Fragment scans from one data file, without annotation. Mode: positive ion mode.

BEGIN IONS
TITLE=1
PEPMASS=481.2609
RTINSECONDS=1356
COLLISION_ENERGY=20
51.0751 2
225.9612 3
282.9056 3
301.8762 3
333.4089 2
361.7964 2
414.5084 2
434.8647 3
458.1664 2
481.2629 100
END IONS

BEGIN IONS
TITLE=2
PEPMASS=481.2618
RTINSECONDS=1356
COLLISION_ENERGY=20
54.0169 1
70.0608 1
85.0926 2
197.2033 2
205.1564 3
282.9058 4
301.8755 3
375.8549 2
447.0474 2
481.2633 100
END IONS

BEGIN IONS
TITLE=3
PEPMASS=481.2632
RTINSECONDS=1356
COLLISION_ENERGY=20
89.0603 3
104.0587 3
118.8372 3
143.9232 3
279.7108 3
301.8749 3
350.8935 4
434.8689 3
441.0398 3
481.2635 100
END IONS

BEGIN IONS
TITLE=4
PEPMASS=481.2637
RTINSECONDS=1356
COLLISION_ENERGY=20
139.1727 3
185.7905 3
262.9223 3
263.9538 3
282.9052 3
350.8947 3
388.8214 3
393.8369 3
434.8667 5
481.2631 100
END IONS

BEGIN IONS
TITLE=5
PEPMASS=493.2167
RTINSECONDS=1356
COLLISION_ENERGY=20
80.9480 2
89.0597 2
171.2103 2
273.2417 2
362.8859 2
397.4350 2
429.1393 2
447.2425 2
457.8989 2
493.2177 100
END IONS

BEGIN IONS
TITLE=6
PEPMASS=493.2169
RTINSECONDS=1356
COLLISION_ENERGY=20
90.9767 3
133.0853 4
274.1877 3
344.8756 4
362.8869 4
429.1406 4
429.2321 4
447.2408 4
470.6888 3
493.2171 100
END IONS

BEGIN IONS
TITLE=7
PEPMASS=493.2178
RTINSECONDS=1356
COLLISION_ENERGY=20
178.2269 11
207.2630 4
264.7192 4
288.9216 7
412.8612 4
429.1736 4
429.2314 4
447.2417 5
456.5206 4
493.2172 100
END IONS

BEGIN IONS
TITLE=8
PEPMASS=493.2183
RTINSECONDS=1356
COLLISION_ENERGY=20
67.0528 3
89.0598 4
119.0927 3
142.8228 3
226.7425 3
247.7736 3
301.8741 3
429.1386 5
476.3271 3
493.2177 100
END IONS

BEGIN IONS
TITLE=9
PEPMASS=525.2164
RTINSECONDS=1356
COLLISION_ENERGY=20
251.1023 13
262.0652 24
276.1052 7
280.0755 13
294.1151 7
320.0945 80
338.1050 100
361.1214 18
422.1902 58
440.2021 9
END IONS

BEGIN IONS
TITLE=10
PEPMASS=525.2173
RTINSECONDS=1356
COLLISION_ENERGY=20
251.1018 24
262.0652 27
276.1045 8
280.0757 11
320.0946 65
338.1051 100
361.1214 14
422.1904 61
440.2007 7
479.1262 6
END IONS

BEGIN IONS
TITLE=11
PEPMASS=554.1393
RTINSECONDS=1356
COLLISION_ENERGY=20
89.0597 4
133.0858 6
135.1167 3
200.2138 3
375.0433 5
392.1798 4
393.0538 5
401.0792 3
456.1422 5
554.1389 100
END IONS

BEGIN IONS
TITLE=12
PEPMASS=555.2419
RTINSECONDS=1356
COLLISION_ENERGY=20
136.9863 5
196.9541 20
214.9648 100
232.9271 5
232.9754 34
237.9808 7
413.4642 5
495.2094 24
513.2190 18
555.2408 19
END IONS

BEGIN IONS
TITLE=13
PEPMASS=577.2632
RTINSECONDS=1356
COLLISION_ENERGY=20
86.9827 4
236.9465 4
355.0701 6
415.2532 4
495.2091 100
511.6663 4
513.2202 62
536.1638 5
536.2336 9
549.0408 3
END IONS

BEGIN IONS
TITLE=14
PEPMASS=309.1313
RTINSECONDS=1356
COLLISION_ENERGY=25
80.9478 10
90.9766 12
123.0242 8
173.0786 7
189.0434 5
207.0542 6
211.0252 5
257.8766 13
291.0064 5
309.1311 100
END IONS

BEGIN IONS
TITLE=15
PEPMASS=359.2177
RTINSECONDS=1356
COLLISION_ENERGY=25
80.9478 2
90.9765 2
228.9983 7
229.9958 2
247.0920 3
272.9959 1
291.0069 1
299.9480 1
341.2072 1
359.2172 100
END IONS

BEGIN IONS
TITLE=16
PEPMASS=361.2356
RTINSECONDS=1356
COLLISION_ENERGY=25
80.9480 3
156.0104 2
184.0280 3
202.0385 3
235.0775 2
276.1056 3
279.0676 3
294.1158 1
338.0331 2
361.2348 100
END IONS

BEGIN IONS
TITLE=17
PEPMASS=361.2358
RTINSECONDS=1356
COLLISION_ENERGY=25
70.8901 1
80.9480 2
82.9449 2
90.9767 3
214.9180 1
223.7472 1
273.7962 1
311.2550 1
320.8998 1
361.2357 100
END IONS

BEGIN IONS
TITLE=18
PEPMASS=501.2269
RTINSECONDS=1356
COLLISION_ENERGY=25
142.9388 100
END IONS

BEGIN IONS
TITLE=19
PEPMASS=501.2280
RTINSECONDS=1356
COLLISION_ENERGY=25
142.9390 100
178.2273 4
501.2260 6
END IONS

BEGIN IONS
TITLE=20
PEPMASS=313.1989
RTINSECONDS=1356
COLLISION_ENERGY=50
84.9599 100
102.9704 20
125.9861 17
143.9968 12
176.9381 14
192.9108 29
194.9487 14
210.9211 30
215.9267 17
233.9371 14
END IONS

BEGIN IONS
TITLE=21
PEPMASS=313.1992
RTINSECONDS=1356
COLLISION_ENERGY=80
51.9400 18
56.9650 80
84.9599 100
91.0542 21
102.9702 20
130.9331 29
148.9435 22
182.9265 28
190.9540 19
205.9421 20
END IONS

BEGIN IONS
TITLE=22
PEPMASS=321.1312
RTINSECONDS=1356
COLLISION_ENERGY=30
80.9478 21
84.9596 27
173.0783 100
184.0281 26
184.8597 26
202.0382 30
256.8442 55
257.8426 21
274.8548 37
275.8527 28
END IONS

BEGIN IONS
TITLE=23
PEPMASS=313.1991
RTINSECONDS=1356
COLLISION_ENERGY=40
84.9599 11
174.9001 8
192.9108 17
202.8949 6
210.9216 7
218.9045 5
220.9051 10
232.9281 9
248.9008 10
313.1984 100
END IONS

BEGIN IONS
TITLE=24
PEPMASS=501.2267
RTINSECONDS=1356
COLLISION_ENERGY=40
76.0878 2
80.9479 3
139.9666 2
142.9388 100
178.2269 5
181.1932 2
210.2482 2
232.9281 3
378.2182 2
496.1996 2
END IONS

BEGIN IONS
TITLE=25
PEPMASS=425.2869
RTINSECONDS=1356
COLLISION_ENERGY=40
80.9479 17
82.9450 6
90.9768 21
171.0632 21
173.0787 22
215.0891 100
217.1046 15
226.9975 18
228.9981 11
425.2872 54
END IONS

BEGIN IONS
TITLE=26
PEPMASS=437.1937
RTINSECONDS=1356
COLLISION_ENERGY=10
288.9222 2
437.1935 100
END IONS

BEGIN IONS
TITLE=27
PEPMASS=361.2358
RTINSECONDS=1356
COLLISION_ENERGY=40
80.9479 9
82.9450 7
84.9600 5
158.9276 4
233.9670 4
240.8120 4
301.2158 6
327.8897 4
343.2255 4
361.2357 100
END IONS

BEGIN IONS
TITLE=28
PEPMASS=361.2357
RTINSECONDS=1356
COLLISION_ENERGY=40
80.9477 14
84.9599 18
90.9766 13
163.0278 7
172.0055 13
176.0115 6
184.0278 18
202.0387 29
247.9413 9
361.2349 100
END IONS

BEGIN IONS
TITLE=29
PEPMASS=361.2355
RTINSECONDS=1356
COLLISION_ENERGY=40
80.9481 6
84.9599 5
90.9768 5
108.0076 4
109.0161 4
204.9352 4
239.8140 2
244.2070 2
258.9338 4
361.2357 100
END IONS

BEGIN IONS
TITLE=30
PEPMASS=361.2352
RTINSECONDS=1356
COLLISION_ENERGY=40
80.9477 9
82.9448 5
84.9599 20
90.9765 9
163.0275 6
172.0057 6
184.0281 17
202.0386 16
301.2148 5
361.2350 100
END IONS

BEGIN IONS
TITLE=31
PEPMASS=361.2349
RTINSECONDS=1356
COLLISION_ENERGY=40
80.9478 11
84.9596 11
90.9766 7
172.0054 6
184.0284 16
189.0436 6
202.0390 20
207.0539 6
301.2144 6
361.2350 100
END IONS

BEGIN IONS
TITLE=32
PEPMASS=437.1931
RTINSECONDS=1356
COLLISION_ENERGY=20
437.1928 100
437.2339 5
END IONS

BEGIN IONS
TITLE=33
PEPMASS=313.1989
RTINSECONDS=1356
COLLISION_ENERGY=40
84.9599 100
102.9702 19
158.9279 22
174.9002 47
176.9383 19
192.9108 89
204.9334 17
232.9278 17
246.9802 23
313.1985 39
END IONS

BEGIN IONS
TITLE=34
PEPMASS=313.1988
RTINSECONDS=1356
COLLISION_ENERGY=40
84.9599 100
102.9702 20
174.9001 31
176.9382 29
192.9108 93
204.9332 23
210.9218 25
232.9282 19
246.9801 23
313.1982 34
END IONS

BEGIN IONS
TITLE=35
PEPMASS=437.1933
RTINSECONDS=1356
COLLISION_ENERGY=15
288.9223 1
437.1931 100
END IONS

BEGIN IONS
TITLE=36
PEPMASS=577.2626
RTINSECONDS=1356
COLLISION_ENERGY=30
80.9478 4
195.9592 5
236.9462 7
397.2417 32
415.2522 56
433.2620 8
438.2686 6
495.2091 100
513.2204 28
536.2349 6
END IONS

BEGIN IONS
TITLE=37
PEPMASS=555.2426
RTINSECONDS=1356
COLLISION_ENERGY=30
51.9614 4
196.9541 20
214.9650 100
232.9756 22
237.9804 11
246.1049 6
264.1334 4
269.2326 7
491.5222 6
495.2104 11
END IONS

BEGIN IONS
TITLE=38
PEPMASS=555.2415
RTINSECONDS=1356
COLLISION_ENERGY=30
80.9480 7
196.9542 19
213.9699 5
214.9649 100
232.9755 29
237.9805 16
397.2432 5
415.2530 11
495.2089 15
513.2218 5
END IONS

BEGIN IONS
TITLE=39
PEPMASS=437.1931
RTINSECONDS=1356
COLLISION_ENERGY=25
303.1200 1
437.1930 100
END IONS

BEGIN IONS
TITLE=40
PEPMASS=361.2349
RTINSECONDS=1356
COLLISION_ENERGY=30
80.9478 5
82.9447 2
90.9766 2
184.0282 10
202.0387 14
226.9972 2
230.9927 7
257.9002 1
268.9848 2
361.2350 100
END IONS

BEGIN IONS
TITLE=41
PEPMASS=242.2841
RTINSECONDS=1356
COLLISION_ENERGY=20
89.0598 1
114.0663 1
168.0574 1
178.9598 2
224.1031 2
242.2845 100
END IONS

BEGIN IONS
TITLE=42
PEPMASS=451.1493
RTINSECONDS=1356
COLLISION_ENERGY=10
450.1758 1
450.2912 1
451.1491 100
451.2115 1
451.2668 2
451.3034 2
END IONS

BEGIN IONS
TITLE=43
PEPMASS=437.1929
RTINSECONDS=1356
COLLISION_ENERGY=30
303.1198 1
437.1927 100
END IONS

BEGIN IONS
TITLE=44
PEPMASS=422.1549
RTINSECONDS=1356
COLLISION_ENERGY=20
270.1404 2
422.1549 100
END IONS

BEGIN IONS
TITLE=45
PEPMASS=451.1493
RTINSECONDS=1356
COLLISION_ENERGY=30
157.0046 8
183.1011 8
211.0517 28
241.1043 24
273.1694 5
274.1436 5
295.1513 53
296.1548 5
379.0915 10
451.1492 100
END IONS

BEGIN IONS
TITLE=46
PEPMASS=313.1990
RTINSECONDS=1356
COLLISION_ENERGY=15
122.0579 3
214.9179 2
230.8900 3
232.9281 4
248.9006 10
266.9112 3
272.9958 2
291.0063 2
308.9001 2
313.1986 100
END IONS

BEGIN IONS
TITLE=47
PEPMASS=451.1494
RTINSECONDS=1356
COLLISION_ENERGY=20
211.0517 2
241.1042 2
274.1435 2
295.1513 5
379.0916 1
451.1492 100
END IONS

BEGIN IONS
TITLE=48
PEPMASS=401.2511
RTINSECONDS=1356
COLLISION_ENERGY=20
80.9478 2
214.9177 1
220.9344 1
232.9282 3
250.9388 2
251.1018 1
401.2512 100
END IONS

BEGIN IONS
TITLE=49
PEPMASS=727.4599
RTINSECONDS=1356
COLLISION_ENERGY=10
727.4596 100
END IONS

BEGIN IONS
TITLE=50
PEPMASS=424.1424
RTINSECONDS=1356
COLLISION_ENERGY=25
86.0958 9
112.0751 16
165.0541 9
179.1300 8
180.1378 100
181.1412 8
245.0111 6
326.1749 3
344.1854 22
345.1887 3
END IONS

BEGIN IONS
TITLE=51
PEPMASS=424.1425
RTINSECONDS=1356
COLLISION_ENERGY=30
86.0960 11
95.0488 4
112.0753 23
147.0437 4
165.0543 15
179.1302 9
180.1380 100
181.1414 8
245.0112 9
344.1855 5
END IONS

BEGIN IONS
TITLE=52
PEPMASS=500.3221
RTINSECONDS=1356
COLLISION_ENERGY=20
359.2577 1
500.3220 100
END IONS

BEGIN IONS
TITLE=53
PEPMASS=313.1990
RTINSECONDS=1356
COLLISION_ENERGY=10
122.0578 3
230.8900 4
232.9284 2
248.9006 9
266.9110 2
271.9168 2
272.8762 2
272.9961 2
291.0063 2
313.1985 100
END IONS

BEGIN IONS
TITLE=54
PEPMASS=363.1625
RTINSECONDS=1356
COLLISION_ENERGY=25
126.0212 1
159.1162 1
305.1569 7
305.2077 1
363.1622 100
END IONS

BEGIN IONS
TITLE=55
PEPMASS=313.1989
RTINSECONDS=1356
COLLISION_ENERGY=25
122.0577 2
220.9054 3
230.8901 2
232.9282 4
248.9006 8
250.9388 2
266.9112 2
291.0064 2
308.9002 2
313.1985 100
END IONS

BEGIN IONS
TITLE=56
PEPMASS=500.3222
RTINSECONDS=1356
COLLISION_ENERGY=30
89.0591 1
142.9379 2
482.3118 1
500.3221 100
END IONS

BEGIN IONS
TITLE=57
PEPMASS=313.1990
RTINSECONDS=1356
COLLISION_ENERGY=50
84.9599 100
91.0542 12
102.9705 25
158.9279 24
174.9002 27
176.9385 24
192.9108 51
200.9382 12
210.9212 14
218.9046 12
END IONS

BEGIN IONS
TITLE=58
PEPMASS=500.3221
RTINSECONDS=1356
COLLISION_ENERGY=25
89.0591 1
500.3221 100
END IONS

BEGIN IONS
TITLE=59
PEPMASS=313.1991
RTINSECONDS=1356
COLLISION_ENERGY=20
122.0578 2
230.8900 2
232.9283 3
248.9007 8
250.9386 2
266.9111 3
271.9164 1
291.0065 2
308.9001 2
313.1986 100
END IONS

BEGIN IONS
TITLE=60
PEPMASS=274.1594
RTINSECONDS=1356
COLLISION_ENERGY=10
196.1121 9
232.8902 6
232.9963 2
233.8883 4
233.9961 2
250.9010 18
251.8988 12
268.9115 6
269.9093 5
274.1590 100
END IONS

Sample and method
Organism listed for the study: Homo sapiens
Study: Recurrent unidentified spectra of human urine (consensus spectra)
